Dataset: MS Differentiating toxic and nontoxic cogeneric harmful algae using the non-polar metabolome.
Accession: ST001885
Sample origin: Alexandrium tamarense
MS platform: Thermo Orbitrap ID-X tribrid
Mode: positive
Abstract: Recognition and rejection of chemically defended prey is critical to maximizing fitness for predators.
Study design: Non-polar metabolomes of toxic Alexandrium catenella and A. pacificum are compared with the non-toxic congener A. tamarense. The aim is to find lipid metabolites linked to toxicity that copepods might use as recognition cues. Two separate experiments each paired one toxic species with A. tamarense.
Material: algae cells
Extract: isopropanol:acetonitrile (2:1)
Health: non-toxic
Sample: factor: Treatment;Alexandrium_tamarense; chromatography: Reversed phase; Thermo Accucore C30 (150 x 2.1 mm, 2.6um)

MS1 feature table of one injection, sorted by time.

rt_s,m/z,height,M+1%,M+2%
452,963.821,1.4e6,-,-
452,922.786,9.8e5,55,-
452,836.749,9.7e5,51,-
452,802.692,6.9e5,59,-
452,1720.368,4.4e5,-,-
452,1444.062,1.0e6,101,37
452,977.836,1.0e6,-,-
452,898.698,7.6e5,46,-
452,1770.385,6.5e5,114,75
452,923.854,5.5e5,77,31
452,864.766,4.7e5,62,-
452,908.771,4.6e5,83,-
452,1842.463,3.4e5,102,-
452,934.844,3.0e5,-,-
452,1568.991,3.0e5,-,-
453,1452.403,1.7e6,-,-
453,944.772,1.3e6,-,-
453,1765.429,1.0e6,135,80
453,1815.444,7.8e5,102,70
453,1715.412,6.6e5,117,-
453,937.669,6.1e5,83,66
453,1291.406,5.6e5,88,73
453,1791.443,5.1e5,86,68
453,1468.418,3.1e5,-,-
453,989.682,3.1e5,-,-
454,945.774,1.9e6,-,-
454,1470.078,1.6e6,92,48
454,849.737,5.4e5,-,-
454,1290.405,4.3e5,-,-
454,1595.007,4.2e5,-,-
454,679.603,4.0e5,-,-
454,1494.470,2.8e5,-,-
454,1694.352,9.4e5,113,55
454,821.663,7.7e5,-,-
454,1658.161,7.0e5,80,52
454,980.770,6.7e5,99,-
454,811.622,5.6e5,61,-
454,1569.995,4.5e5,-,-
455,1453.402,1.8e6,72,50
455,1094.817,1.7e6,83,37
